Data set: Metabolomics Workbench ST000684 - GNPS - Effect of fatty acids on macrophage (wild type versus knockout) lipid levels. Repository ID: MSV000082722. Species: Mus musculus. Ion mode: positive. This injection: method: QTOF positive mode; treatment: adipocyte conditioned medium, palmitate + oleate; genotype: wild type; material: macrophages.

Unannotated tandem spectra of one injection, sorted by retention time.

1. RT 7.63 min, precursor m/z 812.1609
627.5344 100
184.0727 53
810.6545 52
809.6528 46
753.5837 42
787.6719 35
812.1664 32
752.5787 28
788.6683 27
628.5865 13
776.5837 12
629.5966 12
751.5847 11
777.5945 10

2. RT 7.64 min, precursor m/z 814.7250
184.0728 100
185.0757 40
796.6776 20
812.0843 9
125.0003 6

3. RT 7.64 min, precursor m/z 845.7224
787.6682 100
845.7179 22
184.0732 15

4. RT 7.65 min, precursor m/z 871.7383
813.6829 100
871.7358 17
184.0727 15

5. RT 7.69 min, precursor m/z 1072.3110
1072.3025 100
355.0695 14
371.1020 12
1037.2688 10
445.1209 9
429.0872 8
281.0520 4
665.4613 4
503.1057 4
341.0144 3
664.4448 2
681.4797 2
519.1436 1
664.4703 1

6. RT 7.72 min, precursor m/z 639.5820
604.5273 100
59.0628 94
622.5378 41
524.4811 30
340.2861 26
365.2936 23
313.2721 17
366.2974 16
621.5928 14
301.1433 13
339.2888 11
603.5170 10
342.2905 10
364.2983 9

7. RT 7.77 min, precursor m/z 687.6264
670.5509 100
339.2887 79
340.2906 75
652.5390 56
313.2726 50
392.2856 47
391.2876 38
314.2755 32
414.3065 23
149.0225 20
413.3059 19
388.2903 19
279.1593 15
387.2867 15

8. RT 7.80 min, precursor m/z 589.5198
589.5251 100
554.5122 75
315.2791 38
314.2770 26
316.2826 17
313.2734 13
572.5284 7
553.5132 4

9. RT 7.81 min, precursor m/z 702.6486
702.6588 100
339.2869 28
561.5307 20
364.2570 15
604.5624 11
685.4827 9
313.2798 8
59.0630 8
313.2722 7
184.0700 4
642.6196 4
604.5173 4
407.3181 3
684.5592 3

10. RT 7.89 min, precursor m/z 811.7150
793.6747 100
631.6223 46
264.2684 16
613.6107 14
265.2720 12
630.6178 8
649.6340 7
615.6206 3

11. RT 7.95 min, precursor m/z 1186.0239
617.5114 100
1186.0190 39
591.4961 38

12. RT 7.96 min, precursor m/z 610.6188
610.6130 100
575.5085 46
339.2869 36
311.2601 19
593.5804 15
313.2722 11
59.0640 10
593.5408 9
561.5375 9
592.5782 8
577.5375 7
575.5536 6
575.4736 5
561.5012 5

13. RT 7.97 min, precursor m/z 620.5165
602.5883 100
620.5231 91
603.5357 41
264.2693 40
585.5251 18
361.2740 16
287.2370 13
584.5753 13
363.2821 9
362.2765 7
269.2274 6
282.2795 6
236.2376 6
203.1792 4

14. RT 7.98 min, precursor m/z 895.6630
617.5125 100
895.6620 35
301.1417 19
808.6212 5

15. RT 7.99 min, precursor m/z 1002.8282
391.2838 100
612.5576 60
577.5179 45
339.2888 12
313.2770 10
149.0231 9
770.5627 8
575.4991 7
623.5204 7
595.5345 6
261.1546 6
625.5372 6
967.7481 5
769.5639 5

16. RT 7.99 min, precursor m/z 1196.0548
1196.0603 100
601.5308 84
643.5316 75
617.5113 38
575.5085 25
644.5281 6
600.5309 5
574.5569 4
578.5189 4
613.5782 3
574.5303 3
627.5576 3
612.5568 3

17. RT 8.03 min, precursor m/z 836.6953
651.5339 100
778.6122 65
818.6879 50
654.6169 30
777.5966 27
656.6271 24
653.6106 9
563.5314 6
262.2525 6
264.2722 6
776.5701 5
184.0741 5
653.5858 3
537.5258 3

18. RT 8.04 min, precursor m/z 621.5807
603.5822 100
339.2897 58
604.5390 36
262.2517 16
586.5303 15
263.2572 15
585.5760 6
362.2757 6
288.2395 5
287.2362 5
361.2730 5
265.2578 5
269.2257 3
270.2308 3

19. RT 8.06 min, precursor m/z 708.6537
708.6507 100
88.1130 57
663.4463 28
648.4726 28
593.5742 25
551.4966 24
690.5353 24
593.5521 24
659.5958 22
655.6129 18
551.3290 16
523.4677 16
607.3897 14
495.2546 12

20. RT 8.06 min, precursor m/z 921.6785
643.5280 100
839.6954 11
301.1412 8

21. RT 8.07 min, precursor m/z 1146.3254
1146.3242 100
835.6738 13
355.0702 11
371.1014 10
429.0859 9
1111.2968 8
835.1796 7
836.1851 7
445.1244 7
341.0173 4
281.0506 4
836.1542 3
503.1053 3
836.6628 2

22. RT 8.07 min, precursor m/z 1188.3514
837.6881 100
837.6696 84
541.5521 45
878.1526 40
838.7087 28
816.6683 28
540.5308 22
878.6609 21
846.1583 21
779.6017 20
878.2155 14
853.1584 14
837.7252 14
815.6764 14

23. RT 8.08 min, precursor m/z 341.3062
341.3042 100
301.1369 19
152.0640 7
240.1486 4
229.0465 4
249.2614 3
165.0684 2
118.9478 2
109.1038 1
228.0980 1
71.0846 1
71.0933 1
103.0764 1
99.0091 1

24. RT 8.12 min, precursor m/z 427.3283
427.3268 100
418.3180 30
264.2692 20
162.9448 16
222.0166 11
418.8281 7
185.1144 6
118.9215 3
265.2815 3
121.1027 3
418.3564 3
418.8136 2
366.1449 2
383.1835 2

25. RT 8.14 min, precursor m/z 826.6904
815.6999 100
816.6959 39
778.6092 26
184.0727 24
654.6143 13
779.6157 8
685.6146 7
808.6913 6
655.6151 3

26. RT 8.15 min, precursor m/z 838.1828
779.6124 100
655.6193 44
778.6082 36
654.6148 26
838.1825 5
653.5471 5
836.0078 4

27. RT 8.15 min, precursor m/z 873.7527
815.7012 100
873.7517 20
184.0729 14

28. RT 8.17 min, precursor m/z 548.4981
548.5044 100
475.4143 95
419.3509 72
149.0596 31
167.0693 17
107.0488 15
531.4789 13
163.1116 4
205.1218 3

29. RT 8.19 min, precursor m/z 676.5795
355.3207 100
659.5612 96
641.5560 70
327.2899 33
389.3033 28
287.2356 21
361.2770 18
341.3063 17
578.5207 17
398.2462 15
269.2246 11
616.1696 10
203.1787 10
315.2717 8

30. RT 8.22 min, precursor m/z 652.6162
617.5511 100
353.3057 54
339.2902 53
635.5654 13
634.6108 5
